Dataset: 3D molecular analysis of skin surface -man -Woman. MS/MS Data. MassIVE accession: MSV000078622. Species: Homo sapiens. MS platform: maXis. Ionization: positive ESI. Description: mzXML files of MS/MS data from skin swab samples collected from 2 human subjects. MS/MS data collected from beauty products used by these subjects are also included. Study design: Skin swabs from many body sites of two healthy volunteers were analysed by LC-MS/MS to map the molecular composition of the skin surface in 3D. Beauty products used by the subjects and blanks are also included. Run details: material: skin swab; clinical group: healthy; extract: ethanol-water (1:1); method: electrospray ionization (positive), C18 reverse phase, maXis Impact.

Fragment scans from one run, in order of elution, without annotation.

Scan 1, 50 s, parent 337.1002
337.103(100), 202.775(33), 258.099(25), 158.083(25), 273.008(20), 191.038(19), 206.082(19), 230.981(18), 260.914(18), 335.219(13), 112.989(5)

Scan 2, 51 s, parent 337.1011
337.104(100), 157.086(22), 298.137(22), 331.139(20), 299.169(19), 255.105(19), 290.112(18), 206.073(16), 207.098(16), 225.114(15), 205.092(15), 259.050(14), 223.106(12), 195.100(11)

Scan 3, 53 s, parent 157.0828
157.083(100), 116.979(34), 111.074(17), 110.973(16), 141.027(15), 106.986(12), 141.131(12), 141.964(12), 97.064(8)

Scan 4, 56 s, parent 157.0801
157.083(100), 111.044(22), 144.918(17), 116.932(16), 121.060(16), 126.039(16), 141.086(15), 141.960(14), 145.031(11)

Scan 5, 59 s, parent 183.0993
183.099(100), 141.957(69), 156.136(61), 162.013(37), 138.093(32), 141.093(31), 160.969(31), 125.063(30), 138.055(30), 181.102(28), 143.084(28), 98.973(26), 145.933(26), 143.839(25), 125.025(23), 151.036(23), 155.064(13), 154.124(8)

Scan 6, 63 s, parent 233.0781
233.076(100), 189.994(31), 212.988(27), 146.976(25), 119.119(24), 215.003(24), 217.083(18), 225.049(5)

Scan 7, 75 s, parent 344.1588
163.074(100), 183.100(46), 281.154(36), 156.988(35), 184.103(34), 247.079(33), 164.077(30), 328.980(29), 286.031(28), 307.038(27), 194.106(26), 105.033(24), 218.851(20)

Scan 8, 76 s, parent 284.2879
245.857(100), 205.197(93), 115.076(89), 115.003(88), 201.180(80), 100.955(77), 169.047(75), 263.011(70), 210.214(68), 197.018(66), 181.051(64), 248.241(55), 189.029(52)

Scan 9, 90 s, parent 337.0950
335.197(100), 277.038(76), 217.144(75), 263.021(61), 194.123(59), 226.114(59), 320.908(59), 188.819(56), 120.080(55), 189.092(51), 313.196(49), 335.131(47), 205.768(41), 167.035(39), 315.964(37), 124.049(19)

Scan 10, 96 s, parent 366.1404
196.766(100), 304.244(89), 183.105(87), 289.312(82), 188.064(69), 321.097(53), 301.863(51), 248.156(49), 353.204(40)

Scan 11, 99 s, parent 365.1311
365.133(100), 185.944(9), 352.427(9), 285.987(9), 196.864(8), 254.289(8), 303.075(8), 126.858(8), 296.065(8), 326.365(7), 206.874(7), 341.229(7), 362.148(6), 342.024(3)

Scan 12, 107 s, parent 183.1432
141.958(100), 128.940(70), 159.978(59), 134.886(58), 142.088(56), 155.072(48), 125.988(45), 97.974(42)

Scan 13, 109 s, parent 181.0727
141.959(100), 151.043(37), 111.969(30), 137.096(29), 156.137(25), 97.970(22), 159.978(20), 125.080(18), 100.929(17), 137.061(17), 139.961(16), 101.077(13), 98.019(9)

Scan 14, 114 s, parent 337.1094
337.109(100), 295.124(56), 223.091(38), 183.098(33), 254.057(32), 195.095(30), 235.044(27), 294.157(26), 234.830(24), 173.798(23), 183.019(14)

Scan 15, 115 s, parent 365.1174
203.064(100), 322.186(98), 195.947(91), 352.296(60), 363.217(51), 302.057(47), 359.785(23), 161.148(14)

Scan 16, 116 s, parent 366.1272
267.980(100), 285.274(78), 312.084(68), 225.105(56), 251.185(49), 271.028(34)

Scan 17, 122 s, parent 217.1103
215.087(100), 179.011(95), 188.068(95), 197.023(80), 189.070(75), 205.799(73)

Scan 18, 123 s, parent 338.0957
315.243(100), 313.210(90), 319.177(90), 316.899(78), 295.045(76), 321.200(76), 180.957(73), 255.045(73), 303.179(69), 215.052(65), 228.035(65), 313.186(65), 177.809(63), 336.127(63), 198.782(61), 244.993(61), 323.026(55), 268.939(47), 153.988(33), 313.887(27), 327.005(27), 313.006(25)

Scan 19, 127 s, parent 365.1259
149.017(100), 265.098(89), 253.176(73), 348.322(70), 363.244(70), 341.925(68), 194.001(67), 295.182(65), 244.150(64), 209.113(59), 251.122(59), 351.393(59), 325.998(57), 327.211(56), 125.027(54), 197.079(54), 293.015(52), 329.002(48), 340.873(48), 299.166(44), 189.807(43), 276.164(43)

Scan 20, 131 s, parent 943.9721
747.906(100), 767.911(96), 337.102(89), 709.435(87), 881.922(82), 420.897(78), 767.690(76), 787.872(76), 674.681(73), 386.897(64), 515.096(64), 546.839(64), 645.646(64), 823.188(64), 728.165(60), 884.087(60), 578.850(56), 868.638(56), 181.815(53), 885.958(49), 637.916(44), 809.794(38)

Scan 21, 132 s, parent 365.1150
217.115(100), 253.122(83), 363.054(73), 363.156(73), 267.084(67), 349.139(50), 229.070(31)

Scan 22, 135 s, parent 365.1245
322.861(100), 344.063(98), 244.972(93), 322.075(87), 156.994(80), 163.078(80), 149.013(78), 212.860(76), 357.881(75), 248.947(67), 270.989(65), 244.110(62), 296.870(55), 149.923(51), 223.070(44), 346.237(35), 362.720(33), 256.838(27), 107.910(25)

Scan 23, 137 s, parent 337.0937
134.110(100), 193.090(96), 335.144(81), 263.002(73), 332.873(73), 279.245(63), 150.018(58), 156.814(56), 335.179(52), 335.212(42), 305.672(33)

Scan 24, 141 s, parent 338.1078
338.108(100), 262.218(60), 309.239(58), 317.104(50), 156.085(48), 147.116(47), 265.980(47), 333.036(44), 286.257(36), 240.232(32), 233.000(31), 301.815(30), 225.102(19), 201.005(12), 263.299(6)

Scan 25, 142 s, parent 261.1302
163.191(100), 236.161(71), 168.918(65), 178.037(60), 213.972(56), 219.055(53), 155.002(50), 201.013(40), 218.937(35), 228.884(10)

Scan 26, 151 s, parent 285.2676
283.149(100), 265.224(98), 283.107(98), 130.999(96), 252.961(92), 111.929(88), 228.195(86), 278.265(86), 209.191(84), 223.085(84), 149.064(82), 171.098(71), 225.117(67), 102.132(27)

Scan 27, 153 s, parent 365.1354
365.135(100), 348.957(14), 323.663(12), 191.074(11), 339.108(11), 363.191(10), 209.084(10), 349.772(10), 306.080(10), 187.157(10), 340.969(9), 247.057(7), 297.921(7), 202.849(6), 363.407(3)

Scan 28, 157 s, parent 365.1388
365.135(100), 243.094(26), 328.119(15), 264.910(15), 283.151(14), 163.000(13), 304.755(13), 234.275(12), 359.249(12), 363.240(12), 154.975(12), 340.087(11), 325.147(10), 224.112(10), 134.990(10), 254.950(10), 363.141(9), 167.071(9), 363.172(9), 363.282(9), 232.002(9), 361.709(9)

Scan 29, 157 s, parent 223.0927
223.090(100), 149.051(42), 171.849(37), 205.163(37), 132.912(32), 221.071(32), 110.979(29), 186.045(27)

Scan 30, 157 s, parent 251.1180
183.052(100), 249.098(57), 103.038(49), 76.983(45), 169.902(45), 157.126(35)

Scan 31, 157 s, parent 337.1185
171.074(100), 135.087(96), 207.043(88), 311.280(86), 245.015(77), 289.187(75), 335.216(69), 160.986(67), 223.091(67), 181.941(63), 315.034(63), 128.108(60), 335.121(52), 319.121(48)

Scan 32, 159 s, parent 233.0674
220.064(100), 165.083(86), 193.974(82), 105.033(78), 231.091(76), 183.971(58), 209.909(34), 211.191(30)

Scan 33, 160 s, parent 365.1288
325.201(100), 167.066(78), 363.157(76), 306.247(66), 318.144(60), 248.175(58), 160.119(57), 322.983(55), 363.263(55), 349.244(46), 363.198(46), 232.090(45), 344.942(45), 354.141(43), 199.057(42), 321.108(40), 299.779(34), 362.732(30)

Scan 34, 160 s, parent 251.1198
251.123(100), 107.060(39), 249.112(34), 222.020(31), 232.075(29), 249.086(28), 204.076(26), 227.948(26), 117.087(26), 233.076(24), 235.065(24), 205.123(20), 203.928(18), 209.949(18), 242.951(16)

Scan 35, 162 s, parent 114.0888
114.090(100), 100.514(51), 87.921(15), 94.183(5)

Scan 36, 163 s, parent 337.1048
337.102(100), 249.042(24), 318.134(24), 84.942(23), 253.858(23), 243.001(21), 180.187(19), 223.088(19), 281.145(18), 335.162(18), 245.000(16), 245.116(16), 251.997(14), 198.112(13)

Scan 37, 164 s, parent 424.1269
291.088(100), 292.092(50), 265.152(32), 223.114(30), 139.041(27), 291.148(27), 207.052(25), 422.213(25), 110.071(24), 158.161(24), 379.099(24), 285.050(24), 189.780(23), 399.364(23), 422.112(23), 328.050(22), 179.072(21), 225.105(19), 379.161(19), 409.184(19), 338.178(18), 406.086(18)

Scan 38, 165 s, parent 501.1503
501.155(100), 221.086(16), 311.150(16), 369.144(16), 339.049(15), 346.126(15), 281.131(14), 188.125(13), 282.093(13), 334.105(13), 156.979(12), 172.081(12), 325.129(12), 387.018(12), 365.120(11), 445.078(11), 196.075(11), 229.077(11), 315.042(11), 298.130(11), 299.144(10), 400.044(10)

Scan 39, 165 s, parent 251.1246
251.122(100), 158.817(42), 249.109(41), 209.082(39), 95.047(38), 229.951(38), 222.177(37), 130.999(35), 249.177(35), 195.101(31), 116.982(31), 232.069(27), 204.070(25), 229.984(24), 98.953(22), 167.032(22), 193.973(21), 217.118(21), 209.939(16)

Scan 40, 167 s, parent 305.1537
305.154(100), 137.060(35), 198.117(23), 108.951(21), 229.038(21), 257.834(21), 207.138(20), 139.074(20), 107.081(19), 147.044(17), 149.020(17), 139.053(16), 271.055(16), 123.012(16), 138.060(15), 270.181(15), 285.271(15), 151.051(13), 122.034(13), 172.954(11), 166.971(11), 181.914(10)

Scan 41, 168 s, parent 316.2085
316.211(100), 163.033(54), 102.099(50), 125.056(49), 149.055(46), 182.057(42), 215.067(41), 263.086(41), 281.107(39), 102.036(39), 139.892(38), 150.059(37), 194.057(37), 282.100(37), 249.812(36), 251.119(36), 255.134(36), 205.009(35), 121.062(34), 174.092(34), 197.079(33), 123.115(31)

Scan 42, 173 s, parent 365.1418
85.015(100), 363.168(93), 362.221(73), 334.902(69), 263.160(66), 302.006(63), 333.131(63), 229.119(61), 246.163(61), 170.056(59), 327.070(59), 251.151(57), 161.942(54), 197.102(51), 306.153(49), 339.046(49), 363.290(47), 329.028(46), 228.072(27), 164.143(24), 135.018(23), 360.881(21)

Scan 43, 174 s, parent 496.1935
317.127(100), 251.124(65), 283.146(64), 214.053(49), 212.895(47), 454.085(47), 239.132(46), 185.081(45), 295.117(45), 89.027(42), 228.093(42), 114.942(41), 299.128(41), 281.105(40), 470.150(40), 493.262(40), 297.255(39), 303.076(39), 251.100(38), 494.120(38), 181.086(37), 259.130(37)

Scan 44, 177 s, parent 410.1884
410.183(100), 250.079(60), 300.862(57), 354.103(55), 403.207(53), 239.070(49), 314.113(47), 365.143(46), 123.043(44), 327.095(43), 132.049(41), 278.159(41), 279.173(38), 135.046(36), 223.100(35), 209.113(32), 257.096(32), 242.148(31), 342.245(29), 250.004(20), 358.216(20), 260.985(19)

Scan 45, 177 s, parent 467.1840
251.122(100), 180.003(86), 347.101(75), 221.080(64), 83.936(62), 283.158(58), 227.036(57), 136.079(49), 281.141(43), 229.155(41), 431.805(41), 447.008(41), 467.186(41), 425.155(39), 169.011(37), 289.953(37), 181.054(33), 465.299(29), 397.187(22), 240.105(17), 375.064(8)

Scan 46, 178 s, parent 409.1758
407.204(100), 322.665(61), 280.171(60), 313.087(60), 160.119(55), 272.131(54), 140.085(52), 293.107(52), 223.145(49), 247.098(49), 110.034(48), 374.143(47), 341.230(46), 121.082(44), 322.125(42), 361.089(42), 267.163(41), 303.099(41), 369.113(41), 392.977(41), 407.049(41), 222.159(40)

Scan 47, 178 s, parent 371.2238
371.221(100), 272.071(48), 221.137(46), 317.037(44), 139.034(40), 156.052(38), 231.060(37), 133.084(35), 144.057(35), 235.105(31), 351.016(30), 369.216(30), 355.153(29), 334.167(28), 350.256(28), 283.174(25), 334.196(25), 275.097(22), 335.183(22), 369.124(22), 369.155(17), 307.827(12)

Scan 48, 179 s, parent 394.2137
394.212(100), 244.147(43), 277.137(39), 375.129(36), 123.096(34), 278.136(34), 339.155(32), 383.113(32), 309.047(31), 392.216(31), 391.278(30), 374.705(29), 392.180(29), 281.131(28), 311.231(27), 279.099(25), 337.120(25), 301.020(24), 383.066(24), 391.818(20), 392.429(13)

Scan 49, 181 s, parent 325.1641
323.141(100), 325.166(64), 285.277(53), 302.126(53), 306.097(48), 131.083(41), 160.994(41), 223.103(38), 206.039(36), 267.276(36), 245.998(36), 153.053(32), 266.051(31), 289.181(31), 265.110(31), 287.093(29), 130.057(26), 205.117(25), 161.077(24), 268.289(24), 305.161(20), 216.989(19)

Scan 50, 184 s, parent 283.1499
283.151(100), 281.133(49), 251.087(33), 267.173(21), 252.088(18), 265.146(17), 263.118(17), 189.128(16), 153.086(16), 259.028(16), 208.104(15), 266.133(15), 157.096(15), 111.118(14), 259.079(14), 235.025(13), 201.177(13), 113.065(12), 138.121(12), 169.084(12), 223.041(12), 247.139(12)

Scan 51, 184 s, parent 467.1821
467.184(100), 283.145(22), 353.112(20), 200.151(19), 301.135(18), 465.209(17), 287.150(16), 307.161(15), 343.108(14), 408.500(14), 433.403(14), 447.307(14), 257.243(13), 320.930(13), 271.101(12), 420.959(12), 225.043(12), 266.090(12), 323.080(12), 455.715(12), 465.329(12), 371.269(11)

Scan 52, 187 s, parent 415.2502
415.252(100), 129.058(31), 133.087(30), 248.053(25), 371.123(25), 309.029(24), 413.259(24), 282.147(24), 330.130(24), 131.065(23), 233.183(23), 262.115(22), 305.168(22), 142.903(21), 190.057(21), 328.201(21), 120.081(21), 133.045(20), 191.093(20), 159.060(19), 203.874(19), 283.168(19)

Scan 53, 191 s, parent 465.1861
465.184(100), 283.153(49), 349.194(42), 463.248(37), 297.130(35), 366.955(35), 432.213(33), 163.041(31), 255.051(31), 295.140(31), 372.062(31), 233.082(30), 407.193(30), 261.113(27), 427.089(27), 429.784(27), 216.057(26), 313.136(26), 349.165(26), 398.162(25), 323.143(25), 429.177(25)

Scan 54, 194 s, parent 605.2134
605.221(100), 603.197(19), 268.122(14), 259.059(13), 516.203(13), 321.126(13), 289.076(12), 291.079(12), 305.137(12), 587.348(12), 365.176(12), 265.132(11), 286.281(11), 552.331(11), 237.236(11), 267.150(10), 365.134(10), 505.170(10), 518.168(10), 209.090(10), 249.107(10), 498.016(10)

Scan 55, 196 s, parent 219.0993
219.102(100), 159.118(28), 129.071(27), 91.002(26), 131.049(24), 140.064(24), 157.021(23), 202.098(23), 186.067(22), 187.070(21), 203.979(21), 161.067(20), 175.110(20), 194.973(20), 201.087(19), 157.061(19), 174.077(19), 158.065(18), 217.107(18), 159.079(17), 117.064(17), 183.006(17)

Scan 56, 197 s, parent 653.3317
653.334(100), 337.109(47), 310.125(39), 312.084(36), 321.165(36), 248.081(36), 452.143(33), 557.714(33), 233.070(32), 387.183(30), 600.707(30), 253.088(30), 309.120(29), 365.135(29), 117.102(28), 237.101(28), 277.098(28), 314.236(28), 421.118(28), 323.133(27), 425.217(27), 219.102(26)

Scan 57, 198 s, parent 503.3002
177.112(100), 221.137(72), 234.949(68), 383.853(68), 116.004(60), 383.124(56), 107.087(55), 500.197(55), 134.101(54), 327.192(52), 197.104(51), 210.153(49), 415.252(49), 310.181(47), 377.202(47), 397.071(47), 176.014(46), 289.096(46), 355.096(46), 133.085(44), 501.289(44), 178.114(43)

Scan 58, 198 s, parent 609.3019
609.307(100), 267.151(20), 220.051(18), 291.126(17), 303.055(16), 189.043(16), 133.082(15), 344.007(15), 366.204(15), 162.069(15), 199.099(15), 176.998(14), 323.122(14), 324.067(14), 465.212(14), 194.048(14), 367.189(14), 383.167(14), 567.087(14), 509.671(13), 337.157(13), 522.130(13)

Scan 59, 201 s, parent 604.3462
587.321(100), 604.347(71), 304.074(50), 588.322(48), 472.241(45), 602.270(45), 324.154(44), 389.132(44), 420.767(44), 117.092(42), 181.048(42), 151.100(41), 505.135(39), 344.122(38), 412.060(38), 499.154(38), 239.123(37), 277.105(37), 323.155(37), 345.042(37), 402.480(36), 232.108(35)

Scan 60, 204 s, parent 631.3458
261.139(100), 629.328(80), 388.975(75), 335.096(67), 349.192(62), 139.042(61), 387.132(61), 181.043(59), 249.120(59), 291.167(59), 329.104(59), 95.049(57), 216.043(56), 283.178(56), 284.183(56), 133.090(54), 229.985(54), 307.199(54), 343.380(54), 600.713(54), 255.074(53), 277.072(53)
